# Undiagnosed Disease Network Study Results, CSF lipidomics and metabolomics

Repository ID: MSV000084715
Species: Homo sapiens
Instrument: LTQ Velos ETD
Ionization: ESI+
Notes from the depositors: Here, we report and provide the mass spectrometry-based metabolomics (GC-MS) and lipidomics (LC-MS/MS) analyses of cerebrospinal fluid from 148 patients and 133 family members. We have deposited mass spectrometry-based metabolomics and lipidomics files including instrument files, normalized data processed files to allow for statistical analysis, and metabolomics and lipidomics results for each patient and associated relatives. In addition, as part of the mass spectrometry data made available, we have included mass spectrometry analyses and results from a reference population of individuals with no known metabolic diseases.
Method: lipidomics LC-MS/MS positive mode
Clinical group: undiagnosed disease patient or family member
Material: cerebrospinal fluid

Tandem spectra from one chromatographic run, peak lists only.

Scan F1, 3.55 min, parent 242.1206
S (> 50 %): [224.178; 225.159]
M (15–50 %): [182.149; 196.015; 200.211; 214.275]
W (≤ 15 %): [123.134; 152.139; 153.120; 163.069; 186.182; 189.171; 195.160; 201.064; 205.238; 207.154; 209.162; 210.071]

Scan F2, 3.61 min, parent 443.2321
S (> 50 %): [119.036; 132.989; 279.100; 309.198; 411.133; 425.038]
M (15–50 %): [129.018; 135.059; 259.201; 265.157; 323.077; 358.290; 383.219; 426.167]
W (≤ 15 %): [111.054; 149.009; 165.074; 344.908]

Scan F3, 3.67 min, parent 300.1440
S (> 50 %): [300.148]
M (15–50 %): [282.091; 283.094]
W (≤ 15 %): [149.115; 164.921; 219.026; 224.179; 225.197; 226.133; 237.088; 240.203; 241.132; 244.180; 253.258; 254.114; 264.306; 265.153; 268.152]

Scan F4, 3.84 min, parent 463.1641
S (> 50 %): [407.102]
M (15–50 %): [275.008; 351.039; 463.164]
W (≤ 15 %): [142.948; 147.117; 177.031; 343.131]

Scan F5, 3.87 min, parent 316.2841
S (> 50 %): [183.132; 187.101; 188.092; 270.080]
M (15–50 %): [134.036; 271.194; 298.259; 299.167]
W (≤ 15 %): [102.074; 184.137; 185.178; 216.205; 228.193; 241.234; 253.294; 255.215; 257.071; 284.175]

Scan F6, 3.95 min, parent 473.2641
S (> 50 %): [413.470; 455.233]
M (15–50 %): [231.113; 313.223; 329.142; 391.430; 401.202; 412.421; 414.173; 415.194; 416.500; 417.276; 429.325; 437.279; 438.085; 445.269; 456.253; 464.190]

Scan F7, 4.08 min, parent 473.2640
S (> 50 %): [455.311]
M (15–50 %): [267.054; 283.181; 289.332; 329.219; 330.129; 343.272; 365.700; 415.186; 438.353; 452.685]
W (≤ 15 %): [187.228; 193.132; 211.167; 257.299; 323.272; 386.243; 413.758]

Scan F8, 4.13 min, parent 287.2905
S (> 50 %): [147.047]
W (≤ 15 %): [104.101; 128.038; 147.994; 177.084; 269.265]

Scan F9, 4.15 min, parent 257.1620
S (> 50 %): [159.056; 239.057]
M (15–50 %): [116.072; 211.150; 221.144; 225.022; 229.270]
W (≤ 15 %): [83.031; 115.153; 149.090; 174.959; 183.099; 185.186; 197.166; 201.154; 207.204; 215.115; 240.199]

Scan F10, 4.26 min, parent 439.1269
S (> 50 %): [194.959; 313.061]
M (15–50 %): [382.996]
W (≤ 15 %): [164.904; 178.963; 283.033]

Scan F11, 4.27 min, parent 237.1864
S (> 50 %): [86.061; 87.059]
W (≤ 15 %): [218.956]

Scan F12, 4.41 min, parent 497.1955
S (> 50 %): [195.042; 440.132; 441.133; 497.197]
M (15–50 %): [181.026; 196.045; 197.046; 314.124; 315.125; 370.186; 371.188]
W (≤ 15 %): [127.015; 165.031; 182.030; 284.113; 313.120; 369.183; 439.129]

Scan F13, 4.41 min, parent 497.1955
S (> 50 %): [440.138; 441.094]
M (15–50 %): [439.159]
W (≤ 15 %): [195.005; 369.219; 370.182; 371.181]

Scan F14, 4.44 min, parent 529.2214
S (> 50 %): [127.015; 227.068; 403.215]
M (15–50 %): [129.020; 189.031; 197.057; 228.071; 229.073; 241.063; 245.094; 246.097; 247.099; 401.209; 402.212]
W (≤ 15 %): [128.019; 190.034; 242.066; 243.068]

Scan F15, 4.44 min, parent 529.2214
S (> 50 %): [403.137]
M (15–50 %): [227.008; 228.000; 228.999; 401.157; 402.156]
W (≤ 15 %): [126.912; 373.207; 472.041; 473.052]

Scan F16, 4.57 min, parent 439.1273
S (> 50 %): [195.028; 313.155]
M (15–50 %): [383.084]
W (≤ 15 %): [165.025; 209.027; 245.164; 259.091; 283.213; 297.157; 314.005]

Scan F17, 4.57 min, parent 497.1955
S (> 50 %): [195.042; 440.131; 441.133; 497.197]
M (15–50 %): [181.026; 196.045; 197.046; 314.123; 315.125; 370.186; 371.188]
W (≤ 15 %): [127.015; 165.031; 182.029; 284.112; 313.120; 369.182; 439.128]

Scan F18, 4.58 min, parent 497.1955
S (> 50 %): [440.102; 441.051]
M (15–50 %): [439.127]
W (≤ 15 %): [194.993; 195.977; 369.146; 370.146; 371.144]

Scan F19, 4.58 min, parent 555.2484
S (> 50 %): [496.166; 497.174]
M (15–50 %): [495.170]
W (≤ 15 %): [255.130; 429.202; 457.127; 537.373; 555.253]

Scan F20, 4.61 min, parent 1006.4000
S (> 50 %): [827.914; 907.949; 908.976]
M (15–50 %): [417.131; 424.331; 517.220; 517.962; 650.311; 684.366; 694.488; 708.305; 800.148; 829.167; 845.496; 857.430; 971.419; 989.343; 998.004]

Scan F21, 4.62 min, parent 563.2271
S (> 50 %): [439.128; 495.191]
M (15–50 %): [195.042; 313.120; 369.182]
W (≤ 15 %): [165.031; 179.047; 181.027; 245.091; 283.110; 383.063]

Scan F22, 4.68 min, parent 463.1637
S (> 50 %): [407.027]
M (15–50 %): [274.992]
W (≤ 15 %): [189.022; 244.984; 253.143; 351.010]

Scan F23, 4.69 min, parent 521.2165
S (> 50 %): [303.052; 502.526; 503.337; 512.703]
M (15–50 %): [258.150; 281.801; 338.276; 346.286; 351.256; 353.229; 395.205; 409.028; 416.229; 453.276; 461.348; 463.238; 489.326; 504.473]

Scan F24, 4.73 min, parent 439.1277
S (> 50 %): [194.995]
M (15–50 %): [313.102; 382.994]
W (≤ 15 %): [164.992; 259.207; 421.143]

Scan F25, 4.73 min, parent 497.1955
S (> 50 %): [195.042; 441.133; 497.197]
M (15–50 %): [196.045; 197.046; 440.131]
W (≤ 15 %): [165.031; 166.035; 167.035; 181.026; 245.093; 246.097; 247.099; 315.125; 370.186; 371.188; 385.072; 439.129]

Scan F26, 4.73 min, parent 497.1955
S (> 50 %): [440.114; 441.098]
W (≤ 15 %): [195.021; 196.032; 439.133]

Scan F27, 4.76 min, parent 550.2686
S (> 50 %): [463.323; 532.424]
M (15–50 %): [215.273; 306.355; 314.096; 330.154; 409.125; 456.310; 489.290; 490.227; 491.273; 492.225; 499.286; 515.018; 517.379; 531.670; 533.251]
W (≤ 15 %): [432.402]

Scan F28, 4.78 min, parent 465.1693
S (> 50 %): [465.170]
M (15–50 %): [275.008; 276.011]
W (≤ 15 %): [147.117; 148.120; 163.016; 189.031; 190.035; 245.094; 246.097; 277.012; 351.040; 352.042; 407.103; 408.105; 409.107]

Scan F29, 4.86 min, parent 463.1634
S (> 50 %): [407.027]
W (≤ 15 %): [189.053; 245.125; 253.017; 274.916; 351.027; 454.807]

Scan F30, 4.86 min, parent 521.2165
S (> 50 %): [448.242; 461.137; 463.232; 503.299; 504.365; 512.361; 515.675]
M (15–50 %): [199.165; 321.243; 329.359; 347.351; 357.064; 383.145; 439.123; 453.135; 458.343; 465.342; 515.015]
